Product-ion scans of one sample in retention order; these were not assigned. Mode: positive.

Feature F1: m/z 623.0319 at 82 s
  393.971|180
  413.976|165
  415.971|116
  455.987|153
  475.994|185
  477.988|290
  540.005|872
  541.010|118
  558.015|298
  623.032|999

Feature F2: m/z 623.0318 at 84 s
  393.971|179
  413.976|118
  415.974|113
  455.986|133
  475.995|153
  477.988|319
  540.006|748
  541.009|101
  558.015|277
  623.033|999

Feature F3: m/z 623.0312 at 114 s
  393.969|155
  413.976|89
  415.973|137
  455.987|135
  475.994|177
  477.990|366
  540.006|931
  541.011|115
  558.016|213
  623.032|999

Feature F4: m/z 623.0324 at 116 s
  331.953|94
  393.969|202
  413.976|135
  415.973|92
  455.985|148
  475.992|178
  477.991|377
  540.007|875
  558.017|281
  623.033|999

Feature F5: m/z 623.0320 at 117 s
  393.970|181
  413.976|129
  415.970|115
  455.986|149
  475.992|161
  477.988|287
  540.006|817
  541.008|103
  558.016|247
  623.032|999

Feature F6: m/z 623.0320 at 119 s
  331.953|127
  393.968|206
  413.976|119
  415.973|125
  455.988|178
  475.994|140
  477.990|342
  540.007|870
  558.017|334
  623.032|999

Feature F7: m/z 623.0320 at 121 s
  393.970|186
  413.979|120
  415.972|110
  455.985|193
  475.992|219
  477.989|374
  540.006|875
  541.009|107
  558.017|309
  623.032|999

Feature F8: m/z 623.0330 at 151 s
  331.953|100
  393.970|177
  413.976|113
  415.975|115
  455.987|146
  475.992|146
  477.989|321
  540.007|802
  558.017|226
  623.032|999

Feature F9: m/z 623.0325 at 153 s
  393.971|187
  413.977|118
  415.973|102
  455.988|195
  475.993|164
  477.991|385
  540.005|881
  541.011|122
  558.017|255
  623.031|999

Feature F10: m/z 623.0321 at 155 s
  393.972|206
  413.979|111
  415.972|125
  455.986|148
  475.992|140
  477.990|303
  540.006|860
  541.008|103
  558.018|284
  623.031|999

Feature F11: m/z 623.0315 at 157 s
  393.970|215
  413.974|130
  415.972|110
  455.988|180
  475.994|185
  477.989|348
  540.005|851
  541.008|106
  558.016|244
  623.031|999

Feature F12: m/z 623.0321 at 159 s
  331.951|77
  393.969|189
  413.977|98
  455.985|124
  475.992|193
  477.987|309
  540.006|793
  541.007|97
  558.016|262
  623.032|999

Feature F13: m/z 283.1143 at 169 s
  92.049|905
  108.044|965
  110.060|67
  113.061|50
  119.084|57
  123.078|50
  130.015|217
  156.011|999
  159.118|47
  209.074|57

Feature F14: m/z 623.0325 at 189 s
  393.970|180
  413.975|151
  415.972|133
  455.985|159
  475.993|162
  477.989|404
  540.006|941
  541.007|107
  558.017|291
  623.032|999

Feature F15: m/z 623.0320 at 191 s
  331.953|116
  393.969|150
  413.977|137
  415.973|100
  455.991|166
  475.994|191
  477.989|342
  540.005|860
  558.016|274
  623.033|999

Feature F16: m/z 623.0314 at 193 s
  331.956|77
  393.969|186
  413.976|136
  455.987|211
  475.991|199
  477.988|336
  540.006|739
  541.006|111
  558.016|308
  623.032|999

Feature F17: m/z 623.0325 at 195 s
  331.958|80
  393.972|160
  413.976|116
  455.988|129
  475.993|139
  477.989|278
  540.007|771
  541.010|94
  558.015|245
  623.031|999

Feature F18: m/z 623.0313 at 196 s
  331.952|110
  393.970|162
  413.976|118
  415.972|94
  455.984|165
  475.993|177
  477.988|330
  540.006|799
  558.016|279
  623.032|999

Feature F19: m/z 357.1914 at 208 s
  97.066|40
  99.044|45
  107.085|129
  109.064|40
  125.095|999
  126.097|102
  137.096|41
  139.075|44
  153.126|41
  169.084|49

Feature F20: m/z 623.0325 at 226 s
  393.971|191
  413.977|118
  415.972|133
  455.990|139
  475.993|210
  477.989|348
  540.006|838
  541.010|115
  558.017|288
  623.033|999

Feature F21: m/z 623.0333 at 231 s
  393.972|201
  413.978|87
  415.974|120
  455.986|168
  475.993|226
  477.988|373
  540.005|874
  541.010|93
  558.016|305
  623.033|999

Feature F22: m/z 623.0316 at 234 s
  289.944|85
  393.970|142
  413.976|110
  415.970|87
  455.986|164
  475.994|197
  477.991|296
  540.006|918
  558.017|255
  623.032|999

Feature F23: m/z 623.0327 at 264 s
  393.971|168
  413.977|130
  415.973|106
  455.987|183
  475.992|172
  477.990|286
  540.008|748
  541.011|112
  558.014|270
  623.031|999

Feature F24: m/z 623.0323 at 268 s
  331.954|119
  393.971|162
  413.976|130
  415.971|139
  455.988|158
  475.994|200
  477.987|410
  540.005|896
  558.017|268
  623.032|999

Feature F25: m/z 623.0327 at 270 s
  393.970|189
  413.975|117
  415.974|99
  455.988|154
  475.992|214
  477.989|334
  540.006|803
  541.011|113
  558.014|252
  623.034|999

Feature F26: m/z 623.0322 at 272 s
  331.953|106
  393.972|179
  415.972|99
  455.986|179
  475.992|183
  477.987|337
  540.005|909
  541.011|97
  558.016|253
  623.032|999

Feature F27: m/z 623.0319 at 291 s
  281.100|159
  367.139|149
  393.971|160
  413.977|93
  455.987|159
  475.993|180
  477.988|333
  540.007|715
  558.018|232
  623.031|999

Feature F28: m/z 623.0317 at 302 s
  331.955|133
  393.971|218
  413.973|142
  455.985|141
  475.992|216
  477.991|295
  540.005|969
  541.010|133
  558.014|361
  623.033|999

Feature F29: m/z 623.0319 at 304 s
  331.952|117
  393.968|168
  413.976|162
  415.972|125
  455.988|197
  475.993|163
  477.988|312
  540.007|841
  558.016|337
  623.032|999

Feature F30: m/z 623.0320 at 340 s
  331.954|110
  351.955|84
  393.970|148
  415.973|90
  455.990|101
  475.994|209
  477.987|279
  540.006|779
  558.016|250
  623.033|999

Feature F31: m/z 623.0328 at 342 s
  393.970|149
  413.977|136
  415.973|86
  455.988|149
  457.984|77
  475.994|97
  477.987|343
  540.005|715
  558.016|238
  623.033|999

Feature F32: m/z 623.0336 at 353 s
  393.970|128
  413.978|130
  415.973|119
  455.986|158
  475.993|102
  477.988|253
  540.006|803
  541.011|94
  558.013|222
  623.032|999

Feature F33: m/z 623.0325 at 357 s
  209.078|104
  393.972|147
  413.978|129
  415.974|106
  455.988|159
  475.993|141
  477.990|288
  540.006|707
  558.015|221
  623.033|999

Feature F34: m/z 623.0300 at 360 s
  123.079|110
  393.971|216
  413.974|114
  415.974|148
  455.987|137
  475.995|197
  477.988|311
  540.005|841
  558.016|304
  623.032|999

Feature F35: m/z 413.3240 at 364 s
  109.100|53
  119.084|35
  123.043|29
  123.080|88
  137.094|34
  139.072|30
  181.085|29
  195.099|26
  209.078|100
  413.324|999

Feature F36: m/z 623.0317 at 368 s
  123.080|126
  393.967|103
  413.976|106
  455.983|98
  475.996|232
  477.985|308
  540.005|997
  541.007|97
  558.014|253
  623.033|999

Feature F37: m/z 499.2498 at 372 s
  123.040|999
  123.080|619
  137.057|419
  179.067|445
  179.104|421
  195.098|744
  209.077|685
  237.111|608
  251.125|486
  255.123|445

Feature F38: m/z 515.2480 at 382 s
  123.041|999
  123.080|387
  137.056|475
  181.083|460
  195.097|366
  197.078|374
  209.077|386
  237.109|485
  255.120|527
  267.118|443

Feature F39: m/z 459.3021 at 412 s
  123.041|370
  123.081|193
  137.056|331
  197.077|268
  235.051|508
  255.119|529
  291.114|933
  347.177|577
  348.177|222
  457.351|999

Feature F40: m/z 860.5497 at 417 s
  123.041|35
  137.056|24
  195.099|34
  197.080|28
  211.094|23
  255.119|38
  369.191|29
  443.221|35
  858.532|146
  860.550|999

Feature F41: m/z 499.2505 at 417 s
  121.062|450
  123.041|999
  137.056|524
  181.083|945
  193.083|519
  195.097|582
  237.110|538
  255.120|445
  267.123|441
  295.152|537

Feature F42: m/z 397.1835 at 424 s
  109.102|841
  121.064|945
  123.042|617
  123.079|847
  137.057|503
  207.100|953
  209.076|563
  223.093|723
  237.109|697
  267.122|999

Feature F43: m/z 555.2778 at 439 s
  122.096|802
  123.041|999
  137.056|635
  181.083|813
  209.078|591
  223.093|430
  255.120|474
  295.150|597
  313.159|443
  555.275|433

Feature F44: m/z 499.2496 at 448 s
  123.041|999
  137.055|417
  181.083|643
  193.081|343
  195.099|422
  209.078|361
  237.109|419
  251.125|437
  255.120|518
  309.166|400

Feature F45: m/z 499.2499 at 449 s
  122.096|367
  123.041|949
  137.057|441
  179.067|363
  181.083|605
  195.099|562
  223.094|571
  237.109|999
  253.104|406
  255.122|438

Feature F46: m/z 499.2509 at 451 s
  122.096|423
  123.042|999
  181.083|555
  193.084|326
  197.078|552
  209.078|402
  223.094|413
  235.130|385
  237.109|806
  255.119|570

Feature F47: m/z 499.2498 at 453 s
  123.040|768
  137.056|770
  181.082|999
  195.099|523
  197.077|477
  209.077|541
  237.108|532
  255.120|733
  295.151|589
  499.253|451

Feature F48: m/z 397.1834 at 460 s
  121.061|637
  123.041|726
  181.085|398
  193.083|436
  209.078|999
  223.096|356
  237.110|525
  267.119|532
  395.207|360
  397.187|524

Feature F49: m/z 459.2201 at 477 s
  122.095|113
  123.041|238
  137.056|195
  138.064|138
  181.083|211
  183.061|148
  237.108|111
  255.121|300
  269.134|200
  457.350|999

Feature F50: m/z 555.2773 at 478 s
  122.097|523
  123.041|999
  181.083|767
  195.097|412
  197.079|375
  209.078|440
  237.106|455
  255.120|414
  283.115|390
  313.164|449

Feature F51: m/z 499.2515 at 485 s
  122.095|366
  123.040|999
  137.056|370
  181.083|440
  197.078|345
  237.110|363
  251.125|426
  253.103|355
  255.122|318
  295.151|322

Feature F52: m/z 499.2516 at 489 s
  122.094|436
  123.041|999
  137.057|461
  181.083|626
  193.081|264
  195.099|395
  197.077|356
  237.112|399
  255.122|372
  499.253|320

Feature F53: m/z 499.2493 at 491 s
  122.097|370
  123.040|999
  181.082|718
  193.082|390
  195.099|628
  237.109|506
  253.103|389
  255.120|706
  369.188|367
  497.267|379

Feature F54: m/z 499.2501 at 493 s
  122.094|371
  123.041|999
  137.055|590
  179.067|359
  181.083|385
  195.097|374
  223.092|340
  237.108|539
  255.119|650
  295.149|371

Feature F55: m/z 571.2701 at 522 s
  123.041|854
  137.056|999
  165.049|395
  181.082|762
  197.079|529
  209.077|741
  253.106|406
  255.121|545
  295.152|430
  329.156|636

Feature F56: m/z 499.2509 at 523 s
  121.063|432
  123.040|912
  137.056|771
  181.083|674
  183.062|472
  195.098|466
  197.077|440
  237.110|999
  255.120|580
  295.153|600

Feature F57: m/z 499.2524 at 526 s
  123.041|999
  137.057|719
  181.084|772
  195.101|521
  209.078|753
  235.131|484
  237.109|671
  255.118|518
  295.154|466
  309.166|453

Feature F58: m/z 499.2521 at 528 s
  123.041|999
  137.057|285
  179.068|302
  181.084|498
  193.086|291
  197.079|376
  235.129|325
  237.109|617
  255.121|441
  295.152|321

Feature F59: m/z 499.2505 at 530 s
  121.060|495
  123.040|999
  181.083|918
  195.098|850
  197.079|519
  223.094|495
  237.111|618
  255.119|765
  267.119|561
  295.152|598

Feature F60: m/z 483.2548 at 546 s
  121.061|298
  123.041|999
  181.084|570
  193.084|291
  195.098|378
  209.080|510
  235.129|349
  237.109|626
  253.103|280
  295.153|277

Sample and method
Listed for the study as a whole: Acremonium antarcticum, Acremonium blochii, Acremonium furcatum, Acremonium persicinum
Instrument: impact HD
Study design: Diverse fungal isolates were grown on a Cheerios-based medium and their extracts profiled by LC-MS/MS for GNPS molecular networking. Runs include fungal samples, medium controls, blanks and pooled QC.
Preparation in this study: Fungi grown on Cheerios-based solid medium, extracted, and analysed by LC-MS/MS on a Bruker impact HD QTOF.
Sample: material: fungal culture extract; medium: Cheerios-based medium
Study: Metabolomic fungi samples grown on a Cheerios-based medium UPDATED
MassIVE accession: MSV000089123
